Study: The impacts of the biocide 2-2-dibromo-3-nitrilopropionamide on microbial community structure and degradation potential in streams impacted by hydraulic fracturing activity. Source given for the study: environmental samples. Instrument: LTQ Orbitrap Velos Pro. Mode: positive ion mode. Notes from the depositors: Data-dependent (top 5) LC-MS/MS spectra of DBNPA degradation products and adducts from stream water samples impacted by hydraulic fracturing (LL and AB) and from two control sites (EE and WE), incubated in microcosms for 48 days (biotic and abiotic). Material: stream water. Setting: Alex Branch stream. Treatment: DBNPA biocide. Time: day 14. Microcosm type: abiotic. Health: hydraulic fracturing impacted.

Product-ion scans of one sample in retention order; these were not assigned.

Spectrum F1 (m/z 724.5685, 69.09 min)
strong (>30%): 524.117 523.113
medium (5-30%): 506.106 679.411 505.103 616.173 706.201

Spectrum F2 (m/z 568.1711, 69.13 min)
strong (>30%): 369.080 551.165 368.077 524.117 506.107 351.069 350.066
medium (5-30%): 201.102 202.105 343.307 453.344 523.112
weak (<5%): 551.463 533.155 476.117

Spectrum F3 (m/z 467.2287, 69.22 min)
strong (>30%): 449.312
medium (5-30%): 354.239 337.212 449.077 449.113 439.056 449.348 336.228

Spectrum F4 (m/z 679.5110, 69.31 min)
strong (>30%): 679.515
medium (5-30%): 661.506 662.510 435.336 452.363
weak (<5%): 336.231 436.320 562.399 643.496 326.282 453.346 209.166 569.479 663.513 453.366 644.499 337.215

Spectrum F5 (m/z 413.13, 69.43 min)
strong (>30%): 395.124 395.066 368.077
medium (5-30%): 384.050 394.082 377.113 404.282 385.054 366.088
weak (<5%): 341.092

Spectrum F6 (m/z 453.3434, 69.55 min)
strong (>30%): 435.336 453.347
medium (5-30%): 436.340 209.166 336.231 226.193 210.150

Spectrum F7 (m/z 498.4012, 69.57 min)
strong (>30%): 481.104 391.744 480.986
medium (5-30%): 482.107 159.092 392.246 481.340 456.097 355.223 302.197 481.302 463.309 418.079 454.106 399.283 216.124 452.991 323.019 457.101 471.377 463.093
weak (<5%): 191.125 467.869 251.971 411.171 367.352 181.173

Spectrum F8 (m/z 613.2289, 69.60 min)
strong (>30%): 595.407 201.102
medium (5-30%): 581.391 369.238 337.212 413.077 563.380 595.164 453.343 355.223 568.173 505.103

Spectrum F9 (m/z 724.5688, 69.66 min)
strong (>30%): 524.117 523.114 506.107
medium (5-30%): 679.412 505.103 616.172 706.204 350.065

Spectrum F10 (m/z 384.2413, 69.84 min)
strong (>30%): 356.055 366.061 366.231
medium (5-30%): 374.291 374.793 321.173 175.003 339.061 367.092 275.005 357.059 321.206 351.069 304.024 291.113
weak (<5%): 366.089 339.181 375.295 312.066

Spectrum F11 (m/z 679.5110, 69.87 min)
strong (>30%): 679.516 661.506
medium (5-30%): 662.510 435.336 452.363
weak (<5%): 336.231 562.400 436.320 643.496 326.283 453.346 663.513 569.479 209.166

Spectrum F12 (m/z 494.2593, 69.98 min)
strong (>30%): 364.168 363.165 450.205 346.158 345.154 449.202 259.118 432.195 277.128 477.108
medium (5-30%): 260.121 278.132 431.191 155.070 467.051 191.091 241.107 477.072 173.081
weak (<5%): 156.074

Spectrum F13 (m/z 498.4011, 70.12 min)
strong (>30%): 355.223 373.233 481.103 481.327
medium (5-30%): 337.212 482.107 391.744 456.095 480.985 159.092 392.246 457.103
weak (<5%): 454.348 302.197 452.991

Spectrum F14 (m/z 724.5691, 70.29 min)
strong (>30%): 524.117 523.113 506.107
medium (5-30%): 505.103 679.412 616.171 706.186

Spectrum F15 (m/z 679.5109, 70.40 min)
strong (>30%): 679.516 661.506
medium (5-30%): 662.510 435.336 452.363
weak (<5%): 562.400 336.231 643.496 436.320 326.282 453.346 663.513 569.479

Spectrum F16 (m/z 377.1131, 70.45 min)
strong (>30%): 349.082 377.113
medium (5-30%): 331.071 321.051

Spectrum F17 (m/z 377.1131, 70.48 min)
strong (>30%): 349.082 377.113
medium (5-30%): 331.071 321.051

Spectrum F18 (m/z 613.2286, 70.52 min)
strong (>30%): 595.406 201.102
medium (5-30%): 581.391 369.238 337.212 563.380 413.077 595.162 355.223 453.344 568.171 505.104

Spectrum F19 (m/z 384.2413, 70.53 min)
strong (>30%): 366.231 356.056
medium (5-30%): 366.061 321.173 374.291 175.003 367.091 357.059
weak (<5%): 339.060 374.793 304.022

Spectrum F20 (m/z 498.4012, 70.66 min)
strong (>30%): 481.105 391.745
medium (5-30%): 482.108 392.247 480.988 159.092 463.308 481.342 355.224 452.993 481.969 216.124 481.302 454.349 482.008 454.107 418.084 455.030
weak (<5%): 197.175 302.201 371.893 223.248 265.876 189.884 313.806 283.911 242.989 313.857 354.061 343.288

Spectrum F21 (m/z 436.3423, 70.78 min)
strong (>30%): 336.228 337.232 226.191 436.336
medium (5-30%): 417.323 209.165 418.325 210.149 227.195 210.168 211.152
weak (<5%): 335.244

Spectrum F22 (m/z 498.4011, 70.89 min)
strong (>30%): 453.343 481.101
medium (5-30%): 480.127 435.237 391.744 480.985 453.311 290.109 159.092 292.702 424.314 479.767 217.244 346.101 311.678 330.827 347.231 419.135 261.106 453.104
weak (<5%): 268.919 356.839 333.239 161.917

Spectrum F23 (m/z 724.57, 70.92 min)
strong (>30%): 524.118 523.113 679.412
medium (5-30%): 506.107 505.103 616.173 650.900 706.146 707.085 715.426 651.406 706.110 679.120 689.085
weak (<5%): 350.069

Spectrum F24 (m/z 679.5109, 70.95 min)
strong (>30%): 679.516 661.506
medium (5-30%): 662.510 435.336 452.363
weak (<5%): 562.400 336.231 436.320 643.496 326.283 453.346 663.514 209.166 569.479

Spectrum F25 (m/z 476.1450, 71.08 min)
strong (>30%): 413.217
medium (5-30%): 431.087 368.077 227.128 458.134

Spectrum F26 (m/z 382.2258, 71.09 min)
strong (>30%): 350.066 337.168 364.082
medium (5-30%): 307.097 337.225 308.100
weak (<5%): 337.257

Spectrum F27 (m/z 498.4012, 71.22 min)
strong (>30%): 481.105 482.109
medium (5-30%): 480.986 337.214 454.108 391.745 159.093 481.344 411.168 463.307 454.347 481.298 392.246 382.844 222.924 246.775 309.091 437.704 327.215 346.860 171.825 483.132 364.141 157.042 157.045

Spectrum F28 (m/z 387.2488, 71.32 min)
strong (>30%): 369.238
medium (5-30%): 355.223 337.212

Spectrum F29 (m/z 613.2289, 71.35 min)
strong (>30%): 595.406
medium (5-30%): 581.391 337.212 201.102 369.238 563.380 355.223 453.343
weak (<5%): 413.076 210.149 454.327

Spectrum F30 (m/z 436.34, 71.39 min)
strong (>30%): 336.228 226.191 337.231 436.336 417.322
medium (5-30%): 209.165 418.325 210.149 227.195 210.168
weak (<5%): 335.244

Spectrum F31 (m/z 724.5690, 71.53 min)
strong (>30%): 524.120 523.115 679.414 707.095 506.109
medium (5-30%): 350.068 689.084 616.175 505.106 650.907 706.111 720.002 670.066 351.072 705.836 304.027 721.004 660.706 710.910 429.942 651.409 679.125 581.059 719.506 496.850 699.675 600.201 265.165 271.149 560.026 506.244 572.307 445.679 427.061 524.879 462.776

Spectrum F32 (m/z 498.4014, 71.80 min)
strong (>30%): 481.105
medium (5-30%): 454.150 480.986 482.109 159.093 463.308 454.351 481.341 418.080 454.312 391.746 481.061 466.062 436.278 256.849
weak (<5%): 495.106 267.239 279.892 329.910 125.843 229.075 449.126 446.840 204.072 180.974 217.888

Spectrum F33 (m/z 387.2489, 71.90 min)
strong (>30%): 369.238
medium (5-30%): 355.223 337.212

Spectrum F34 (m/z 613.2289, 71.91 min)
strong (>30%): 595.407
medium (5-30%): 581.391 369.238 201.102 337.212 563.381 355.223 453.343 595.163
weak (<5%): 505.103 413.077 577.397 454.327

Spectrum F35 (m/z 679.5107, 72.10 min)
strong (>30%): 679.516
medium (5-30%): 661.506 662.510 435.336 452.363
weak (<5%): 336.231 562.400 436.320 643.496 326.282 453.346 663.514 209.166 569.479 644.499

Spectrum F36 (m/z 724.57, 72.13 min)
strong (>30%): 524.117 523.113 679.412
medium (5-30%): 506.106 505.103 616.170 707.093 706.811 696.126 689.080 706.105
weak (<5%): 679.115 653.116 670.061 678.118

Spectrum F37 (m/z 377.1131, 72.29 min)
strong (>30%): 349.082 377.113
medium (5-30%): 331.071 321.051

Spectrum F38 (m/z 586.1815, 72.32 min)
strong (>30%): 541.124
medium (5-30%): 568.115 485.358 284.186 467.348 568.879
weak (<5%): 385.270 402.212 541.356

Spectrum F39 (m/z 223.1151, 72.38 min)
strong (>30%): 163.058 205.105 177.073
medium (5-30%): 172.125 151.058

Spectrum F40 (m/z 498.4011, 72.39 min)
strong (>30%): 481.103 482.108
medium (5-30%): 480.985 159.091 391.743 481.340 454.347 454.310 302.197 418.079 454.108 323.019 455.027 313.979 172.982 175.126 260.714 166.210 453.345 355.149 198.148 320.729 131.002
weak (<5%): 168.989
